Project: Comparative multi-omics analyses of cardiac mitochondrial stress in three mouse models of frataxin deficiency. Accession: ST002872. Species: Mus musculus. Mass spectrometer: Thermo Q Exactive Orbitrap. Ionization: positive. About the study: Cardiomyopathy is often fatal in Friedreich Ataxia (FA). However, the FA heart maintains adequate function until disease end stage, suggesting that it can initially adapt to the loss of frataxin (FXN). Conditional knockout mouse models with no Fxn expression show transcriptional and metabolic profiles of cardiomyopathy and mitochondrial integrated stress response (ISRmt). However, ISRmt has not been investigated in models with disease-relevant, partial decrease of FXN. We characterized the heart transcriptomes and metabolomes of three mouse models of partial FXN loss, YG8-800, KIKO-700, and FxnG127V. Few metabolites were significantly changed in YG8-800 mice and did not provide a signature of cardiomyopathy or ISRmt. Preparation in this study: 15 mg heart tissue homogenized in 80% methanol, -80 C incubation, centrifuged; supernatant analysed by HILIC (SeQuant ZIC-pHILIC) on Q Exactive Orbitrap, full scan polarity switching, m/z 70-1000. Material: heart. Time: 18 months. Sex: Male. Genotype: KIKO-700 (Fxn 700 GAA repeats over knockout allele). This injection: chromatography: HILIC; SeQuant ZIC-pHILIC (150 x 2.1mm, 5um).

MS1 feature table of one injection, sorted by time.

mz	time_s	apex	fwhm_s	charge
333.028	709	1.3e5	13	-
204.134	709	8.4e4	11	-
291.703	709	6.5e4	18	-
216.035	709	3.8e4	13	-
323.145	709	3.5e4	14	-
271.046	711	9.4e4	12	-
169.986	711	4.2e4	25	-
247.129	711	4.2e4	12	-
238.017	711	3.0e4	10	-
297.968	711	2.9e4	6	-
479.076	711	2.8e4	9	-
525.073	711	2.7e4	8	-
151.087	712	2.1e5	25	-
232.141	712	1.8e5	14	-
189.160	712	8.3e4	19	-
256.093	712	6.4e4	12	-
275.135	712	5.6e4	15	-
355.010	712	5.0e4	10	-
199.044	712	4.1e4	9	-
182.093	712	3.8e4	257	-
218.125	712	3.4e4	12	-
290.085	712	3.3e4	10	-
522.203	712	3.1e4	14	-
186.113	712	3.0e4	12	-
227.223	712	2.5e4	12	-
318.203	713	2.7e5	12	1
169.058	713	9.1e4	13	-
332.095	713	7.4e4	9	-
199.991	713	5.0e4	13	-
261.121	713	4.0e4	14	-
227.125	713	3.5e4	9	-
173.092	713	3.2e4	77	-
190.119	715	6.8e4	15	-
336.078	715	4.3e4	5	-
170.081	715	3.3e4	357	-
147.092	715	2.6e4	12	-
180.102	715	2.5e4	33	-
144.102	716	2.1e5	10	-
276.156	716	8.5e4	23	-
290.146	716	6.8e4	14	-
89.071	716	5.9e4	353	-
166.052	716	5.0e4	41	-
284.086	716	5.0e4	11	-
222.005	716	4.7e4	8	-
172.133	716	2.5e4	17	-
216.985	717	3.3e5	8	-
333.169	717	1.4e5	22	-
562.096	717	1.0e5	14	-
194.103	717	8.8e4	32	-
542.068	717	8.5e4	13	-
184.090	717	5.0e4	46	-
232.037	717	4.4e4	22	-
247.140	717	4.2e4	15	-
150.078	717	3.9e4	357	-
295.150	717	3.8e4	16	-
443.059	717	3.6e4	6	-
205.119	717	2.9e4	10	-
163.087	717	2.5e4	28	-
190.108	718	2.7e5	241	-
388.999	718	2.3e5	16	-
205.082	718	1.3e5	24	-
122.077	718	5.8e4	24	-
470.144	718	5.3e4	19	-
421.077	718	4.1e4	13	-
166.055	718	3.0e4	9	-
306.093	720	3.5e5	23	1
252.073	720	2.6e5	10	-
292.103	720	2.6e5	10	-
306.059	720	1.9e5	11	-
382.982	720	9.9e4	15	-
257.000	720	7.6e4	18	-
293.021	720	7.0e4	18	-
173.012	720	5.5e4	13	-
251.994	720	4.5e4	15	-
187.108	720	4.3e4	359	-
358.004	720	4.1e4	18	-
319.125	720	4.1e4	9	-
262.104	721	3.5e5	13	1
219.134	721	1.9e5	15	-
302.064	721	1.5e5	15	-
561.014	721	1.3e5	14	-
269.107	721	9.0e4	195	-
277.139	721	6.3e4	11	-
250.998	721	5.9e4	15	-
367.005	721	5.1e4	15	-
164.082	721	3.8e4	82	-
282.035	721	3.7e4	11	-
447.004	721	3.3e4	13	-
702.033	721	2.6e4	10	-
118.065	721	2.5e4	107	-
247.094	722	3.5e5	15	1
260.053	722	2.1e5	11	-
202.071	722	1.9e5	10	-
164.008	722	1.7e5	16	-
173.027	722	5.4e4	14	-
122.077	722	4.4e4	25	-
406.091	722	3.9e4	16	-
142.061	722	2.7e4	340	-
336.022	724	2.8e5	14	-
470.048	724	1.7e5	15	-
218.079	724	1.2e5	10	-
284.053	724	1.1e5	15	-
539.033	724	1.1e5	11	-
205.035	724	8.9e4	15	-
220.082	724	6.0e4	22	-
298.036	724	5.3e4	16	-
680.052	724	5.1e4	9	-
210.977	724	5.1e4	10	-
324.046	724	5.0e4	22	-
390.962	724	4.8e4	10	-
312.016	724	4.3e4	18	-
509.999	724	4.1e4	6	-
443.083	724	4.0e4	8	-
181.037	724	3.5e4	9	-
220.118	724	3.1e4	41	-
318.130	724	3.1e4	11	-
155.045	724	3.0e4	23	-
283.046	725	3.4e5	10	-
214.048	725	3.3e5	19	-
253.008	725	2.3e5	13	-
508.037	725	1.9e5	13	-
486.054	725	1.8e5	10	-
517.049	725	1.3e5	10	-
327.045	725	1.1e5	8	-
114.069	725	9.2e4	18	-
455.059	725	7.8e4	11	-
554.996	725	7.7e4	14	-
320.074	725	6.2e4	13	-
248.053	725	5.2e4	14	-
276.085	725	5.1e4	11	-
327.024	725	5.1e4	8	-
477.042	725	5.1e4	10	-
305.063	725	4.5e4	9	-
619.018	725	4.0e4	13	-
566.042	725	3.9e4	10	-
544.060	725	3.9e4	8	-
727.010	725	3.8e4	9	-
711.040	725	3.7e4	8	-
353.020	725	3.6e4	11	-
353.114	725	3.5e4	15	-
477.077	725	2.9e4	6	-
759.223	725	2.8e4	24	-
270.998	725	2.7e4	8	-
324.129	726	1.4e5	13	-
425.022	726	1.3e5	11	-
582.062	726	9.4e4	14	-
335.135	726	9.1e4	16	-
231.027	726	8.0e4	15	-
372.046	726	7.9e4	10	-
235.093	726	6.2e4	14	-
530.019	726	5.9e4	14	-
337.080	726	4.6e4	11	-
296.038	726	4.3e4	16	-
277.044	726	3.5e4	14	-
187.072	726	3.3e4	6	-
597.038	726	3.0e4	9	-
292.114	726	3.0e4	6	-
202.108	726	2.9e4	36	-
207.078	726	2.9e4	41	-
155.011	727	7.0e4	13	-
394.028	727	6.0e4	13	-
267.024	727	4.6e4	16	-
420.332	727	2.9e4	179	-
191.066	729	1.7e5	17	-
116.011	729	9.0e4	14	-
701.099	729	6.7e4	10	-
184.028	729	5.7e4	15	-
732.094	729	3.8e4	10	-
173.129	729	3.5e4	189	-
209.021	729	3.4e4	8	-
158.045	729	3.2e4	9	-
754.075	729	3.2e4	8	-
191.011	729	3.1e4	10	-
181.061	729	2.6e4	33	-
450.128	730	2.0e5	13	1
176.056	730	1.3e5	13	-
293.098	730	6.5e4	6	-
274.103	730	6.3e4	13	-
223.075	730	5.4e4	13	-
467.155	730	3.7e4	11	-
497.057	731	6.6e4	9	-
339.070	731	3.5e4	13	-
74.071	731	2.7e4	29	-
384.057	732	2.8e5	9	-
406.039	732	2.6e5	10	1
334.090	732	1.1e5	14	-
122.078	732	3.8e4	17	-
547.059	732	3.5e4	5	-
198.037	732	3.3e4	8	-
179.082	732	3.1e4	322	-
110.071	732	2.8e4	326	-
91.058	732	2.8e4	108	-
261.120	734	5.0e4	14	-
771.115	734	4.8e4	8	-
464.045	734	4.1e4	10	-
315.080	734	3.4e4	9	-
132.073	734	2.6e4	17	-
325.043	735	3.3e5	13	1
213.040	735	1.6e5	12	-
375.044	735	8.1e4	12	-
